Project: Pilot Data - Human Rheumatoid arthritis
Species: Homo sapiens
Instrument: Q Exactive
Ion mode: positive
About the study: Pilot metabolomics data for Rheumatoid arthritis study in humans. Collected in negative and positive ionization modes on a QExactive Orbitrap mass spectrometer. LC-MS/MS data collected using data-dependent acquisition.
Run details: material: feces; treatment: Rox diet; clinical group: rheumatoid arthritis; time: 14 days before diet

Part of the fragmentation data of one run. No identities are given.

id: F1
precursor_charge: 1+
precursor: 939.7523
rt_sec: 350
ms2:
  321.2099: 33
  339.2209: 100
  357.2314: 86
  375.2422: 10
  380.2479: 3
  639.4877: 26

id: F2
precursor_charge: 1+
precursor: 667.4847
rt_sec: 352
ms2:
  321.2102: 7
  339.2202: 20
  345.2377: 100
  357.2321: 11
  667.4860: 4

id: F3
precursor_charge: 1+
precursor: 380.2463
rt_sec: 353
ms2:
  174.9902: 12
  181.0521: 7
  185.0109: 16
  189.0057: 33
  195.0675: 7
  199.0260: 12
  203.0211: 24
  213.0419: 7
  321.2103: 44
  337.1678: 8
  339.1831: 23
  339.2211: 100
  357.2319: 63
  375.2400: 7

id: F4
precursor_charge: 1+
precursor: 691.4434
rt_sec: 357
ms2:
  173.0111: 9
  185.0110: 9
  187.0267: 10
  189.0058: 17
  203.0206: 11
  213.0423: 8
  215.0578: 44
  271.0840: 37
  289.0933: 12
  299.1159: 14
  333.1722: 10
  355.1794: 16
  373.1888: 100
  393.1962: 17

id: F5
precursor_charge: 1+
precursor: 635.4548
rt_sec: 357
ms2:
  337.2049: 46
  355.2158: 100
  373.2262: 13
  378.2315: 3
  635.4562: 11

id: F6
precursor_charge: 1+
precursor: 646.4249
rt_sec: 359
ms2:
  51.9405: 5
  58.9582: 5
  94.0270: 6
  95.0828: 6
  125.0547: 6
  185.0813: 5
  189.2341: 6
  281.0838: 17
  323.0951: 15
  337.1108: 9
  367.1938: 55
  398.4086: 7
  399.1849: 25
  646.4271: 100

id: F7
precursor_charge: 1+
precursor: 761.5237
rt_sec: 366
ms2:
  98.9754: 35
  116.9859: 15
  134.9967: 6
  335.2254: 12
  359.2264: 7
  363.2209: 4
  377.2367: 100
  423.2426: 12

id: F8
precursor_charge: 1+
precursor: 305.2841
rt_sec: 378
ms2:
  67.0546: 34
  69.0703: 23
  81.0337: 61
  81.0701: 50
  83.0857: 23
  93.0700: 24
  95.0856: 52
  109.1013: 30
  119.0856: 26
  121.1013: 33
  133.1013: 26
  135.1169: 21
  287.2736: 20
  305.2804: 100

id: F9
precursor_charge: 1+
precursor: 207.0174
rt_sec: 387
ms2:
  115.9642: 100
  116.9720: 5
  133.9747: 43
  156.9909: 5
  165.9910: 9
  184.0017: 23

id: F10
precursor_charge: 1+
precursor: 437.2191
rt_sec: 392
ms2:
  157.0159: 32
  167.0366: 26
  169.0161: 33
  171.0314: 25
  181.0525: 32
  185.0113: 24
  190.9855: 23
  195.0318: 26
  195.0687: 24
  199.0264: 27
  213.0421: 22
  269.0312: 31
  283.0484: 38
  437.2226: 100

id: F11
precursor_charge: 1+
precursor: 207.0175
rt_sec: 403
ms2:
  95.0856: 3
  115.9642: 100
  116.9719: 4
  133.9747: 46
  156.9909: 5
  165.9910: 10
  184.0017: 23

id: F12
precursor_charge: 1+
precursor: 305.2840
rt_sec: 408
ms2:
  67.0546: 30
  69.0703: 20
  81.0337: 59
  81.0701: 48
  83.0857: 19
  91.0543: 19
  93.0700: 22
  95.0856: 52
  109.1013: 26
  119.0856: 18
  121.1013: 29
  133.1013: 27
  287.2731: 17
  305.2814: 100

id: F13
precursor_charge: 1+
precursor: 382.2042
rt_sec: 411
ms2:
  159.0113: 12
  172.9906: 16
  173.0270: 12
  176.9855: 53
  187.0062: 48
  191.0012: 100
  197.0637: 14
  201.0213: 30
  205.0170: 66
  215.0373: 19
  219.0326: 16
  339.1631: 28
  341.1791: 69
  359.1892: 17

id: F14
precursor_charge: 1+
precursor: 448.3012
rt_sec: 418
ms2:
  104.0976: 6
  309.0550: 6
  388.2822: 9
  407.3143: 11
  409.3230: 7
  448.3026: 100

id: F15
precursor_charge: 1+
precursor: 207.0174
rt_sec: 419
ms2:
  115.9641: 100
  116.9719: 5
  133.9746: 44
  156.9908: 5
  165.9910: 10
  184.0016: 21

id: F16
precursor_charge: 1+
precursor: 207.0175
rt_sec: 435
ms2:
  115.9641: 100
  116.9720: 5
  133.9746: 46
  142.9749: 2
  156.9907: 5
  165.9909: 10
  184.0015: 23

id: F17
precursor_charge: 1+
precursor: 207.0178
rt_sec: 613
ms2:
  115.9641: 100
  116.9719: 5
  124.0869: 2
  133.9747: 43
  156.9908: 5
  165.1136: 3
  165.9911: 10
  184.0016: 20
